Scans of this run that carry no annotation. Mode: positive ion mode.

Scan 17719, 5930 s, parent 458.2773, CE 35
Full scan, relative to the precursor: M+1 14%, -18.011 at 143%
206.972 19
271.066 19
301.923 25
391.231 32
408.988 35
423.439 36
427.339 19
439.324 67
440.184 100
441.250 98

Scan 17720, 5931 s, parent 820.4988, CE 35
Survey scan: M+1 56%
313.330 4
329.345 8
353.196 7
477.334 6
551.658 4
699.357 87
784.688 7
803.191 100

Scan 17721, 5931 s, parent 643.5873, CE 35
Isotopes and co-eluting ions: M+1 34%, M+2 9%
206.234 20
321.329 36
334.124 42
384.173 30
549.038 50
558.239 76
596.766 74
608.229 100
611.901 38
625.599 39

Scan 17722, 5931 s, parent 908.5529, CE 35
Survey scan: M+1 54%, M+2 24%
329.283 9
371.171 6
373.336 8
463.167 6
477.391 11
683.469 8
699.477 10
787.180 34
891.269 100
891.985 8

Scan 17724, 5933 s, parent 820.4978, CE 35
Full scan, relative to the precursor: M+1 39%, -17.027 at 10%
329.307 7
595.209 7
699.332 51
803.382 100

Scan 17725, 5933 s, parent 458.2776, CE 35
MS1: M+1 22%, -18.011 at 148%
206.893 20
289.299 11
367.158 13
409.336 18
422.321 35
423.086 11
426.824 32
439.491 79
440.179 100
441.159 67

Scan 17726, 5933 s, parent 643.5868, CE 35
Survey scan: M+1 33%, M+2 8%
344.212 77
372.245 54
560.301 79
580.439 97
594.438 58
599.785 80
608.558 79
612.252 71
625.592 100
626.415 57

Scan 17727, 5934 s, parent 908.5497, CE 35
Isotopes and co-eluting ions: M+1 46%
373.077 8
477.279 17
567.397 7
593.236 9
681.150 8
683.536 19
698.139 9
759.451 12
787.297 54
891.265 100

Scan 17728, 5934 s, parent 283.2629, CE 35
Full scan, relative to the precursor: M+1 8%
94.958 6
109.126 9
135.118 9
137.036 7
149.188 13
221.131 5
225.105 12
239.266 8
247.232 51
265.241 100

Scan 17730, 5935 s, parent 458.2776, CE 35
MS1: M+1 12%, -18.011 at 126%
153.022 10
279.247 12
288.205 10
293.148 10
387.117 12
409.164 28
427.421 23
439.225 54
440.229 100
441.315 8

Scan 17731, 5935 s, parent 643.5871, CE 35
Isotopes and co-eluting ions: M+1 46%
375.334 50
484.347 32
553.255 48
573.300 33
581.225 38
594.306 33
599.643 32
608.169 41
625.610 100
626.288 68

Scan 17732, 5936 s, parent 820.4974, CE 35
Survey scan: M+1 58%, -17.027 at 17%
329.203 9
463.313 6
489.355 5
521.319 6
593.407 4
595.353 10
620.256 4
653.125 5
699.327 63
803.266 100

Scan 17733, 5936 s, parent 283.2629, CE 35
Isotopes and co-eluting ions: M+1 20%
135.006 9
136.988 5
148.892 6
191.037 6
206.950 4
223.116 4
225.070 7
239.187 5
247.269 31
265.169 100

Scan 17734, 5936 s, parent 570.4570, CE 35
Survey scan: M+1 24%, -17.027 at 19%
226.950 8
265.280 4
315.170 4
331.078 6
371.252 7
435.045 6
539.246 5
553.253 100

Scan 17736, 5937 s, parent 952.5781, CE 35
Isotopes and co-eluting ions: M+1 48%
431.303 19
477.409 8
505.165 10
727.446 13
831.425 50
916.626 8
934.453 8
935.173 100
935.912 28
936.952 11

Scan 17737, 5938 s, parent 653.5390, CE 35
323.019 11
324.400 11
365.234 26
383.272 18
389.435 14
443.413 19
599.737 56
621.487 10
635.449 100
636.183 10

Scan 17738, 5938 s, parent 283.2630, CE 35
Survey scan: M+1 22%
109.077 10
114.909 8
121.042 7
149.144 12
150.940 8
185.139 11
212.891 8
225.060 7
247.230 41
265.219 100

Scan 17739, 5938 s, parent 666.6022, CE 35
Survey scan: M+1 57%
257.230 22
392.297 39
475.394 22
557.474 16
572.807 38
573.412 19
619.260 22
625.618 62
635.717 19
649.761 100

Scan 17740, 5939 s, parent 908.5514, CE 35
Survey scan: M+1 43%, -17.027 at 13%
330.134 25
485.239 14
522.154 27
654.248 17
683.284 21
787.334 26
788.382 39
844.021 12
891.293 11
892.335 100

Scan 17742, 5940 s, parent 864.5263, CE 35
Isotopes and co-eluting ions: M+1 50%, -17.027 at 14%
353.402 9
399.397 6
568.973 7
594.270 8
652.914 12
743.288 100
759.152 7
796.583 13
800.771 12
847.230 81

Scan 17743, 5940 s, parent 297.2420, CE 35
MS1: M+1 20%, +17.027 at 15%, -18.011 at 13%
197.076 5
239.165 21
279.196 100

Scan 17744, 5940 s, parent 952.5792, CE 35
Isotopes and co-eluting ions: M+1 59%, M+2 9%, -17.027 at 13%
329.224 14
521.121 13
668.791 22
702.850 15
787.217 22
831.296 31
891.029 14
933.958 13
935.384 100
936.329 24

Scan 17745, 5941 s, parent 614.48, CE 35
375.276 29
415.213 11
473.580 11
479.151 65
483.677 15
537.993 13
543.504 12
583.144 65
596.287 27
597.344 100

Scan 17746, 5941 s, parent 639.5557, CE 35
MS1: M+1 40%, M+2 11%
372.332 30
388.718 32
389.433 59
390.246 47
407.041 38
453.147 19
611.780 28
612.544 46
621.602 26
622.508 100

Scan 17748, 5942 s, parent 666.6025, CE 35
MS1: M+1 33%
365.088 34
370.089 46
467.465 30
534.329 35
540.218 37
553.405 61
557.412 73
577.045 32
630.807 100
649.483 89

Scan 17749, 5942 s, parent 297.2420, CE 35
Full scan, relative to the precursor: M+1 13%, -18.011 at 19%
197.042 6
221.211 4
237.140 4
239.192 10
261.177 5
279.136 100

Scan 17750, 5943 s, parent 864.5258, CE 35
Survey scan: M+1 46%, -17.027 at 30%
265.080 6
373.461 7
476.965 11
611.283 12
621.614 6
699.391 11
743.250 85
818.674 7
829.161 6
847.261 100

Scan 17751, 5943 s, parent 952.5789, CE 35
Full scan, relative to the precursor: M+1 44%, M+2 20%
327.362 8
477.305 7
697.655 7
701.673 10
725.082 11
727.487 9
739.916 15
831.504 18
891.402 12
935.581 100

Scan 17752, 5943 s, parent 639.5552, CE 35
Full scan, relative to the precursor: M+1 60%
389.211 87
390.455 34
407.431 24
591.135 29
605.173 26
611.691 47
612.916 26
621.453 30
622.494 100
623.519 24

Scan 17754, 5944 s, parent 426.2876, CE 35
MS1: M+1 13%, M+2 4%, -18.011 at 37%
203.010 12
267.115 20
272.335 19
283.254 12
322.124 13
354.052 12
380.228 17
391.269 18
408.113 100
408.984 14

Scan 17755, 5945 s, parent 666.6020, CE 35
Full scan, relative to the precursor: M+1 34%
425.077 64
443.907 39
505.766 32
508.574 28
532.629 42
550.532 32
566.841 29
599.482 29
617.594 27
648.753 100

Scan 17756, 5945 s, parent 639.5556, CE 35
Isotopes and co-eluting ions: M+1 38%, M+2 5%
227.162 13
249.009 11
371.293 25
389.318 90
406.908 39
467.066 14
527.609 16
611.610 51
621.499 100
622.502 23

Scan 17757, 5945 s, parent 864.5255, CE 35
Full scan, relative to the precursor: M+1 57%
329.319 20
397.159 4
415.327 5
549.257 7
609.039 6
639.056 6
655.641 8
689.732 4
743.234 59
847.385 100

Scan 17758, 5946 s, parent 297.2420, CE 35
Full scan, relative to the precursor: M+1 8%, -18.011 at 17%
123.025 6
189.105 5
197.220 12
211.184 10
221.108 10
239.149 18
242.977 11
279.235 100

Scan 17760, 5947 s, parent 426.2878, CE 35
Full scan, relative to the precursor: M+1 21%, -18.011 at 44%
141.124 15
281.075 13
328.351 11
357.350 15
359.104 15
377.252 12
382.369 14
395.197 16
408.266 100
409.234 15

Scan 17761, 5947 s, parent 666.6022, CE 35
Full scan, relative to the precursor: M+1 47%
296.204 40
368.346 35
382.977 47
582.006 54
595.568 39
604.215 80
617.629 54
625.705 53
648.032 100
648.753 32

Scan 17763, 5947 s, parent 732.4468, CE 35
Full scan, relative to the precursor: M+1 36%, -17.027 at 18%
477.175 4
507.119 7
547.262 5
611.325 52
665.566 5
681.734 5
696.675 4
715.154 100

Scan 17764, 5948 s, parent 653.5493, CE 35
365.122 9
383.146 12
406.853 11
439.396 19
447.226 8
471.386 11
483.569 15
583.329 14
599.668 13
635.549 100

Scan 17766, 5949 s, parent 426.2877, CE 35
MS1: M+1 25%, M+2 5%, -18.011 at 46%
136.977 7
281.323 16
333.334 7
363.176 7
379.866 8
385.227 15
391.126 13
399.105 9
408.159 100
409.427 13

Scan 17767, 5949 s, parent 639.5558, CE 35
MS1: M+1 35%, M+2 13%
332.413 26
389.187 34
401.866 33
407.159 26
550.959 20
564.554 7
566.781 8
611.726 40
621.456 100

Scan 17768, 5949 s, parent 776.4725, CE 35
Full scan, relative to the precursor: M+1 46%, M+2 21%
477.266 9
535.368 5
548.533 6
624.298 6
655.359 75
707.982 8
715.267 7
730.311 7
759.255 100
761.713 10

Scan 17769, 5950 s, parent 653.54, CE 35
364.950 44
371.342 26
383.468 36
401.397 73
471.459 22
511.008 16
567.223 32
599.739 20
635.603 100
637.707 21

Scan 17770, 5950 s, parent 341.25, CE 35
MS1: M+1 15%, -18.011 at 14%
247.219 10
305.363 4
323.351 100

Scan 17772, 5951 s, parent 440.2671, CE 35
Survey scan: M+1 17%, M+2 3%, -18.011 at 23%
141.097 17
177.056 16
215.148 14
223.228 25
282.764 20
335.401 14
351.219 14
366.708 17
421.906 100
423.362 15

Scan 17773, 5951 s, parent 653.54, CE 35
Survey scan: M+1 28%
190.874 37
333.303 16
389.357 52
438.277 16
471.526 20
556.803 17
579.435 14
599.724 29
609.244 18
635.625 100

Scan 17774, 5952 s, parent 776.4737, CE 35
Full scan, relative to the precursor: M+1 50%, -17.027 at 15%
387.311 5
550.903 5
655.416 55
759.312 100

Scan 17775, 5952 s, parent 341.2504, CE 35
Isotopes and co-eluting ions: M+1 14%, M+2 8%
169.069 5
172.976 5
264.859 6
305.229 7
323.218 100

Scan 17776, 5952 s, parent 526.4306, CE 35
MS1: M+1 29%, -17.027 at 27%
327.136 6
494.766 4
508.774 19
509.458 100

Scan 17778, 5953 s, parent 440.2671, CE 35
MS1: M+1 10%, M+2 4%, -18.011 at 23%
245.170 8
339.229 7
346.300 6
357.356 8
384.458 7
386.879 11
399.400 8
403.938 15
422.146 100
423.043 18

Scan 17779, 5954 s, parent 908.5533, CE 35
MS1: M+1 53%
477.155 18
646.693 14
675.106 29
681.050 16
787.473 100
829.242 10
850.420 17
876.426 26
890.844 51
891.470 78

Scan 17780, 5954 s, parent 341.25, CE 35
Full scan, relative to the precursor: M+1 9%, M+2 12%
211.134 8
323.258 100

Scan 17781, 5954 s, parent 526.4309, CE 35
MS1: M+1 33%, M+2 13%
327.187 6
477.342 8
508.667 13
509.395 100

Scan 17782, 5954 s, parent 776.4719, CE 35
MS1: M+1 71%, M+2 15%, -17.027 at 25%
403.396 5
551.302 8
653.070 10
655.248 45
738.288 22
757.948 5
759.319 100

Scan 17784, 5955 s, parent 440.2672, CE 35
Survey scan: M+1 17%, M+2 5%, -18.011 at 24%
175.163 9
191.089 12
215.074 8
271.215 9
339.145 19
353.033 9
399.025 10
405.044 22
422.222 100
423.679 11

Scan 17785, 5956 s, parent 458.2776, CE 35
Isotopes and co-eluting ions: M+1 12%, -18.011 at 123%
179.192 20
247.245 17
364.409 10
395.161 12
408.219 12
423.257 21
427.394 22
439.515 41
440.401 100
441.303 56

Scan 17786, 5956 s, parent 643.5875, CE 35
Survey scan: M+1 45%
285.089 86
439.409 58
471.140 74
566.264 35
570.415 30
571.858 100
588.166 80
590.353 69
594.508 33
625.902 47

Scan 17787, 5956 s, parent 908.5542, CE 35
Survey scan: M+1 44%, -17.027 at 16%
311.240 10
371.367 10
373.080 17
477.237 10
655.250 51
787.359 77
803.693 9
847.530 10
890.835 31
891.506 100

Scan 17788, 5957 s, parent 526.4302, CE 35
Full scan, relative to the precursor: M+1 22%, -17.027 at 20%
286.919 5
327.285 11
495.402 5
508.793 15
509.442 100

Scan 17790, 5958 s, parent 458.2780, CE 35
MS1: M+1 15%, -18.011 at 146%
236.992 20
282.990 18
316.281 27
360.795 27
394.478 49
409.259 32
427.304 25
439.432 100
440.301 64
441.237 63

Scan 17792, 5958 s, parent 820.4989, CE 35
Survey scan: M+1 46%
272.990 4
341.393 11
433.120 6
477.286 9
595.493 6
655.321 4
699.398 44
802.329 15
803.333 100

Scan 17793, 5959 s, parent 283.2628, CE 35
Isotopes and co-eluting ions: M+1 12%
109.002 9
114.979 7
134.978 16
162.968 8
164.978 8
207.158 8
225.072 15
247.266 49
265.230 100
266.056 9

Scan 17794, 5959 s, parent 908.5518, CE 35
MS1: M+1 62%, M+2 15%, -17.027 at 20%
683.579 6
699.334 16
759.844 8
775.433 6
787.179 27
787.816 6
803.003 5
836.830 6
889.760 6
891.283 100

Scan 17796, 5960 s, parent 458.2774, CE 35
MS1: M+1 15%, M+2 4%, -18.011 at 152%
205.106 20
233.843 8
315.178 7
369.144 7
409.141 20
422.478 8
427.239 12
439.651 51
440.445 100
441.521 21

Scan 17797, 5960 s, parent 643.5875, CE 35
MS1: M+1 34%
312.252 37
333.399 48
469.423 77
491.364 51
539.332 48
567.217 90
582.533 41
612.398 100
624.893 45
625.504 88

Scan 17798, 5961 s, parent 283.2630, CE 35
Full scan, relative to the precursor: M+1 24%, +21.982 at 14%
94.986 16
109.139 14
115.010 11
135.143 11
149.167 11
164.994 10
224.962 14
239.294 10
247.229 31
265.295 100

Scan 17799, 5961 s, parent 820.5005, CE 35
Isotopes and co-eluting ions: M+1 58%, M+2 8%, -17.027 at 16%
415.271 6
427.326 11
478.815 4
520.890 11
595.245 17
699.253 80
724.433 8
780.186 4
802.853 37
803.494 100

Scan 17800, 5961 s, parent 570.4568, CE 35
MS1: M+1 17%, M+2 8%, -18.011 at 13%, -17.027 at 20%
212.821 5
265.261 4
370.945 8
521.144 7
523.889 4
539.530 4
553.383 100

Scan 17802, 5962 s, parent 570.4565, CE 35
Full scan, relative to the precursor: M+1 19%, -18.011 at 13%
371.357 6
535.207 5
539.432 10
552.059 14
553.321 100

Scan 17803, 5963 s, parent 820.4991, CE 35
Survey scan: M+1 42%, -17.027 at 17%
329.332 18
401.165 22
482.526 6
595.489 11
609.291 8
611.097 8
689.374 10
699.218 61
776.698 12
803.426 100

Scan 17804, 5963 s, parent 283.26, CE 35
95.081 7
109.007 7
114.985 11
123.104 9
129.121 7
176.913 11
190.995 10
223.119 7
227.184 10
265.144 100

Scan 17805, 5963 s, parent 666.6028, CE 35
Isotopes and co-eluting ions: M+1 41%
417.232 16
425.268 23
499.030 16
514.749 26
611.507 31
622.200 23
626.554 26
649.305 100
649.961 21
650.586 26

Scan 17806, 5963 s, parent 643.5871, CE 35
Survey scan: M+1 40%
371.058 17
387.394 10
421.358 5
523.147 23
556.595 13
559.803 17
627.328 100

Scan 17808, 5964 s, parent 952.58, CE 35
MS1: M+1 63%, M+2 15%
297.168 8
351.177 4
356.969 5
477.459 38
503.550 5
701.652 7
831.244 37
917.566 5
935.628 100

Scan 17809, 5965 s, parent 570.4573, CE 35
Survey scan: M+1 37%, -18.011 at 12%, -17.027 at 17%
371.334 10
434.858 4
521.482 7
539.138 5
552.048 12
553.362 100

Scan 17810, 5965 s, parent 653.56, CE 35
358.855 22
371.388 18
401.094 24
425.300 18
457.327 24
583.448 17
585.551 34
599.864 26
617.713 20
635.475 100

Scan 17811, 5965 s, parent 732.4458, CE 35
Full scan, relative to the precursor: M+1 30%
329.088 8
477.161 21
503.552 9
506.717 7
553.470 6
611.246 100
655.416 8
682.609 5
714.876 46
715.494 74

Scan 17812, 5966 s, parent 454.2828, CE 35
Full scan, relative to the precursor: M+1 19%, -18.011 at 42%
188.956 23
193.219 28
195.096 28
239.121 25
255.218 35
301.149 24
378.443 45
405.005 39
420.047 38
436.231 100

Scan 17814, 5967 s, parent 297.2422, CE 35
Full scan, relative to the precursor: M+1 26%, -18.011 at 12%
197.120 6
221.216 5
239.231 14
243.184 4
261.119 6
279.267 100

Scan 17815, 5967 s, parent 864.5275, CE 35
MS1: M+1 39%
311.122 5
329.057 7
477.569 6
639.332 6
654.957 6
743.469 42
760.757 6
772.392 6
843.256 5
847.387 100

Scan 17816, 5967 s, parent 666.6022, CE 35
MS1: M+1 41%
246.867 26
333.817 19
452.247 16
477.377 16
487.167 17
607.568 28
609.566 69
631.560 29
640.083 44
649.698 100

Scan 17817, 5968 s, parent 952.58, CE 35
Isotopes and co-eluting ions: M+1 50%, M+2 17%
477.347 8
575.035 6
589.742 7
611.243 8
754.034 8
755.751 18
766.880 8
831.410 35
935.447 100
936.170 10

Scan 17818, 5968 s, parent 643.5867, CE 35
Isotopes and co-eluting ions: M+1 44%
422.348 6
523.071 47
599.026 4
605.741 5
609.334 10
627.070 100

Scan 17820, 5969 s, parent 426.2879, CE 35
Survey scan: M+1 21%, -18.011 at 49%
174.044 6
337.323 6
339.257 32
341.121 8
359.110 6
376.796 14
377.449 8
391.415 16
395.314 21
408.316 100

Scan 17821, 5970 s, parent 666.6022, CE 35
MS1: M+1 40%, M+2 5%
207.206 47
441.413 54
452.378 62
506.542 71
595.378 78
606.819 49
610.527 79
625.180 53
648.395 100
649.968 51

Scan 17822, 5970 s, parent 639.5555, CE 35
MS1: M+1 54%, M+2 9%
213.002 34
389.477 100
407.058 59
445.374 38
468.366 29
486.865 66
593.095 36
611.589 54
621.580 50
622.205 36

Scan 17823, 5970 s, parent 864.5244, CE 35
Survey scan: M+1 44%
373.201 8
419.253 5
451.523 5
626.601 5
699.434 20
743.380 67
817.198 8
834.066 12
846.507 12
847.304 100

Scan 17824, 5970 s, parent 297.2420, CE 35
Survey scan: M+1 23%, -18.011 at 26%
197.086 7
210.771 5
221.124 4
239.180 19
253.232 4
255.105 4
261.289 8
279.165 100

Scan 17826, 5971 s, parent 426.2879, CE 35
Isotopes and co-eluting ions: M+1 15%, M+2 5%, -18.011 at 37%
204.204 13
241.840 13
245.206 13
271.333 13
281.305 38
323.389 21
390.243 21
395.345 53
408.198 100
409.222 15

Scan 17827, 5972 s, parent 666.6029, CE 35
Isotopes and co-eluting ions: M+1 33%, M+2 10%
449.207 32
534.619 55
563.388 40
609.551 61
610.256 25
621.686 73
630.830 100
631.615 37
648.314 68
649.592 65

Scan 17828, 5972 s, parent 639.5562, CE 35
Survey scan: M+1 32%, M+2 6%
369.316 25
371.424 28
389.299 100
406.796 76
518.069 26
558.540 12
568.423 19
585.482 17
611.369 65
621.476 69

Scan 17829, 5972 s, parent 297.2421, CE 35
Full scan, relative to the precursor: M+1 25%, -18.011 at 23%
196.866 6
239.248 11
243.234 6
261.259 5
279.159 100

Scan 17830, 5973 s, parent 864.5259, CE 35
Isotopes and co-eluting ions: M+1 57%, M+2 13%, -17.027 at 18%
416.733 12
441.126 12
460.246 10
472.759 12
611.256 36
639.391 11
699.239 17
732.610 14
743.454 97
847.275 100

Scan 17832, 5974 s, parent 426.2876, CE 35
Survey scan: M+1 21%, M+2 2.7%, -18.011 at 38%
131.075 21
166.959 29
193.074 28
225.112 63
272.022 44
327.350 95
354.362 47
359.144 31
385.464 27
408.144 100

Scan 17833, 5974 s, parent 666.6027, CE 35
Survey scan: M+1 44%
281.234 47
382.251 49
424.330 77
489.995 50
535.984 73
599.623 87
625.368 82
630.463 50
648.590 100
649.459 96

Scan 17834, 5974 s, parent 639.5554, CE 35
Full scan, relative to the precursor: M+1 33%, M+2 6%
370.914 7
387.186 26
389.400 42
443.470 9
523.309 7
585.672 13
612.325 19
615.485 15
621.415 100
622.081 26

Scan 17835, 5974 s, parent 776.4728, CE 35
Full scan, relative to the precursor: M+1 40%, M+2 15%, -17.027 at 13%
432.893 17
461.113 25
469.498 17
534.525 25
759.336 100

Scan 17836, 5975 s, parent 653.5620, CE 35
389.315 20
403.339 18
443.441 16
455.377 12
471.466 8
548.461 9
597.258 8
599.546 14
635.643 100
637.121 8

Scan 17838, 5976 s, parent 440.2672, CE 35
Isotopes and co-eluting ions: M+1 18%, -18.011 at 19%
240.878 15
253.145 15
275.241 20
281.295 44
294.839 16
297.336 17
391.430 34
404.210 17
421.885 100
423.503 29

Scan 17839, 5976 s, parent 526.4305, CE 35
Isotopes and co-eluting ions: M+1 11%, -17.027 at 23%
141.099 4
495.351 10
509.337 100
510.005 7

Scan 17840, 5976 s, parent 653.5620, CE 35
219.192 11
387.311 13
415.210 11
443.471 10
453.674 15
485.218 16
503.450 8
593.704 22
599.399 12
635.684 100

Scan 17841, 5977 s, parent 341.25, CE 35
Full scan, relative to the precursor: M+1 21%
90.997 5
197.196 5
247.110 8
297.182 4
306.173 5
323.216 100

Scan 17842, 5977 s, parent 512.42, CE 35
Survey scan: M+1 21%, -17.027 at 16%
495.210 100

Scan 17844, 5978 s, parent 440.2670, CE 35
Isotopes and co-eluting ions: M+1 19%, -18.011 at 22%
179.024 5
269.150 12
350.204 4
387.010 5
422.055 100
422.707 5
423.353 6

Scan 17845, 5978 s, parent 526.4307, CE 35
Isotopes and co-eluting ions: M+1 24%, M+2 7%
327.184 10
376.872 8
407.366 4
451.405 6
494.951 5
508.704 11
509.406 100

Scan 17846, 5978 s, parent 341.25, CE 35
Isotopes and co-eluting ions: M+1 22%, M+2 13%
120.972 6
168.983 6
247.255 12
313.159 9
323.229 100

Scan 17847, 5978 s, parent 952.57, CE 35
279.137 26
311.241 27
329.301 16
431.243 29
725.608 16
727.560 29
831.345 36
935.303 100
936.041 20
936.869 16

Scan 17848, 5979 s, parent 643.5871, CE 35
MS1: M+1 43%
462.097 8
523.122 54
523.742 7
577.146 10
583.762 9
608.168 11
609.246 8
614.658 7
626.779 54
627.405 100

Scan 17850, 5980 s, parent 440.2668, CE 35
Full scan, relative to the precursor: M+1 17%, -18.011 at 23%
221.096 13
257.280 12
261.198 17
266.871 15
269.117 11
339.264 18
353.188 14
393.172 18
412.440 22
422.195 100

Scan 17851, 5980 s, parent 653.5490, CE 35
215.008 15
383.399 44
401.360 17
417.246 13
439.304 18
494.383 15
593.314 12
597.484 39
635.597 100
636.982 20

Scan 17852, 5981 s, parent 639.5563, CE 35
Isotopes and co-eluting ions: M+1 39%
373.127 9
389.294 10
406.951 21
426.331 22
595.534 17
599.146 24
603.685 10
611.620 18
622.390 100
623.843 24

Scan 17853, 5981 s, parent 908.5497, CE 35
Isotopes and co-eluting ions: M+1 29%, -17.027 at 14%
352.719 9
403.414 11
477.353 18
610.260 7
655.274 7
697.217 15
741.443 7
787.362 51
847.116 7
891.384 100

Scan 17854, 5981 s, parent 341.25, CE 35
135.118 7
173.204 4
177.066 5
204.007 5
210.915 8
295.158 6
323.317 100

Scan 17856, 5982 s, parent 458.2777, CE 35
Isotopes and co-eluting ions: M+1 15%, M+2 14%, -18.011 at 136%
175.079 41
177.027 39
271.269 31
389.374 71
416.859 27
422.010 61
422.980 21
427.170 33
433.711 43
440.255 100

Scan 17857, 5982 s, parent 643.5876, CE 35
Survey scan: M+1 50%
308.294 36
333.391 13
401.349 17
431.379 18
454.400 16
493.803 15
583.456 34
607.776 26
625.037 30
625.994 100

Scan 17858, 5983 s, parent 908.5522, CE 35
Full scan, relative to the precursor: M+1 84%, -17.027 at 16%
477.270 22
507.341 14
548.903 9
567.396 17
595.264 9
627.177 25
699.545 19
759.652 21
787.414 100
891.163 100

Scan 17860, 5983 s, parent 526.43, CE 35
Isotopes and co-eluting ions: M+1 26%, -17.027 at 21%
327.154 9
340.338 10
475.680 5
509.312 100

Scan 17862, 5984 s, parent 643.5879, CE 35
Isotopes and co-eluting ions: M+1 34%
370.207 61
464.092 42
481.254 49
588.509 49
593.972 72
597.145 51
608.370 53
612.624 100
624.941 44
626.499 40

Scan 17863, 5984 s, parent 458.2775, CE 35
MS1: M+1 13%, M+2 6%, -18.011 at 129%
315.381 11
320.971 16
323.221 13
389.150 14
409.331 23
421.518 12
426.873 15
439.387 50
440.323 100
441.218 60

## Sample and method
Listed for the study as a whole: food metagenome, blank sample
Acquired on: LTQ-FT (Thermo Fisher Scientific)
Sample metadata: food: Lactic acid bacteria beverages; organism: food metagenome
Dataset: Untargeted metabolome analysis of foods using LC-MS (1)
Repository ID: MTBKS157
